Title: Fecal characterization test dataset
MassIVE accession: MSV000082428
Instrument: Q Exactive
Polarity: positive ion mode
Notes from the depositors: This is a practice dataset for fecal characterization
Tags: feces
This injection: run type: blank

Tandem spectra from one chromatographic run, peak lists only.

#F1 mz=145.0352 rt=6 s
- +++, above 30% of base peak: 122.0192, 84.9598
- ++, 5-30%: 97.0077, 121.9661, 102.9701

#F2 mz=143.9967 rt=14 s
- +++, above 30% of base peak: 84.9598
- ++, 5-30%: 122.0192, 120.0237, 102.9702, 120.9652, 120.9807, 97.0077, 102.0218
- +, below 5%: 120.0323, 121.9662

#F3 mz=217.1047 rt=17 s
- +++, above 30% of base peak: 217.1047
- ++, 5-30%: 194.9433, 157.0259
- +, below 5%: 194.9275, 84.9601, 158.0299, 193.9469, 80.9478, 126.0856, 96.8856

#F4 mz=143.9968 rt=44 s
- +++, above 30% of base peak: 84.9598
- ++, 5-30%: 122.0192, 102.9703, 120.0237, 97.0076, 120.9808

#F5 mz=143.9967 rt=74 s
- +++, above 30% of base peak: 84.9598
- ++, 5-30%: 122.0193, 120.0236, 102.9702, 120.9807, 97.0076

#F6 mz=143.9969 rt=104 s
- +++, above 30% of base peak: 84.9599
- ++, 5-30%: 122.0193, 120.0237, 102.9703, 97.0077, 120.9810
- +, below 5%: 56.9653

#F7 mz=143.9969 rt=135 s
- +++, above 30% of base peak: 84.9598, 122.0193, 120.0236
- ++, 5-30%: 102.9703, 97.0077, 120.9808, 79.0181, 121.9661
- +, below 5%: 60.9581, 88.0232

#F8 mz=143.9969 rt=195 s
- +++, above 30% of base peak: 84.9599, 122.0193, 120.0237
- ++, 5-30%: 79.0181, 97.0077, 102.9703, 88.0233, 60.9581, 121.9662, 56.9652

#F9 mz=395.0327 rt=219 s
- +++, above 30% of base peak: 385.0490, 367.0383
- ++, 5-30%: 355.0437, 386.0519, 370.0250, 368.0411
- +, below 5%: 272.3361

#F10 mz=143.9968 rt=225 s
- +++, above 30% of base peak: 122.0192, 84.9598, 120.0236, 79.0181
- ++, 5-30%: 88.0232, 97.0075, 102.9703, 121.9665, 60.9581, 120.9806

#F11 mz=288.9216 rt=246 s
- +++, above 30% of base peak: 90.9767
- ++, 5-30%: 220.9343, 242.9071
- +, below 5%: 84.9598, 224.8942, 266.3037

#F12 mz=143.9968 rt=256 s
- +++, above 30% of base peak: 79.0180, 122.0192, 88.0232, 84.9598, 120.0236
- ++, 5-30%: 97.0076, 70.0128, 121.9660, 102.9705, 60.9581

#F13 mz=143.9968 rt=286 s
- +++, above 30% of base peak: 79.0180, 88.0232, 122.0192, 84.9597
- ++, 5-30%: 120.0236, 70.0128, 121.9663, 102.9702, 56.9652, 97.0077

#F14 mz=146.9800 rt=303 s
- +++, above 30% of base peak: 123.9644, 124.0152
- ++, 5-30%: 64.9277, 64.9551, 122.0195
- +, below 5%: 105.9535

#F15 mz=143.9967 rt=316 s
- +++, above 30% of base peak: 79.0180, 121.9661, 122.0192, 88.0232, 84.9598
- ++, 5-30%: 120.0235, 60.9581, 62.9294, 97.0074, 70.0129

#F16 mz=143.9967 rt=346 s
- +++, above 30% of base peak: 79.0180, 88.0232, 121.9661
- ++, 5-30%: 122.0191, 70.0128, 84.9598, 56.9652, 62.9294, 60.9581, 103.9555

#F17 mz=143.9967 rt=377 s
- +++, above 30% of base peak: 79.0180, 88.0232, 121.9661
- ++, 5-30%: 122.0193, 56.9652, 84.9598, 70.0128, 62.9294, 60.9581
- +, below 5%: 103.9554

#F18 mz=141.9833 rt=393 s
- +++, above 30% of base peak: 79.0181, 88.0232, 118.9674
- ++, 5-30%: 70.0128, 60.9581, 56.9652, 59.9307
- +, below 5%: 113.9635, 75.0998, 120.0232

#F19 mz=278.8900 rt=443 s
- +++, above 30% of base peak: 80.9480
- ++, 5-30%: 90.9766, 64.9779

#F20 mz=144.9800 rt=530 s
- +++, above 30% of base peak: 121.9662
- ++, 5-30%: 62.9295, 103.9556, 144.9821

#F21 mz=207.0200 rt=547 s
- +++, above 30% of base peak: 115.9641, 133.9746
- ++, 5-30%: 184.0019, 165.9908, 116.9720
- +, below 5%: 156.9908, 80.9479, 116.0532

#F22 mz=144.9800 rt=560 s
- +++, above 30% of base peak: 121.9662
- ++, 5-30%: 62.9295, 103.9556, 144.9824

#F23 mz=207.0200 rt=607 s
- +++, above 30% of base peak: 115.9641, 133.9746
- ++, 5-30%: 184.0018, 165.9909, 156.9906
- +, below 5%: 116.9718

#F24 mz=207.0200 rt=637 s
- +++, above 30% of base peak: 115.9641, 133.9746
- ++, 5-30%: 184.0019, 165.9905
- +, below 5%: 116.9718, 156.9908

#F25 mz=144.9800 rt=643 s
- +++, above 30% of base peak: 121.9661
- ++, 5-30%: 62.9293, 103.9556
- +, below 5%: 144.9821

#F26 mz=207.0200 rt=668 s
- +++, above 30% of base peak: 115.9641, 133.9745
- ++, 5-30%: 184.0016, 165.9909, 156.9904, 116.9719

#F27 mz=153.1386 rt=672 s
- +++, above 30% of base peak: 153.1385, 89.0019, 98.0073
- ++, 5-30%: 88.0042, 100.0139, 97.0095, 117.9596, 101.0112, 135.9697, 112.0178

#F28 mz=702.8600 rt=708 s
- +++, above 30% of base peak: 226.9516, 158.9642, 90.9766
- ++, 5-30%: 362.9261, 294.9397

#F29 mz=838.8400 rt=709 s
- +++, above 30% of base peak: 226.9518, 158.9642, 90.9766
- ++, 5-30%: 362.9268
- +, below 5%: 430.9155

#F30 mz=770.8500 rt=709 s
- +++, above 30% of base peak: 226.9517, 158.9642, 90.9765
- ++, 5-30%: 362.9263, 430.9131

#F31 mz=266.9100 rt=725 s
- +++, above 30% of base peak: 220.9062, 220.8834
- ++, 5-30%: 192.9112, 243.8981, 210.9208, 202.8950, 84.9598, 238.9163, 225.8903, 174.9002
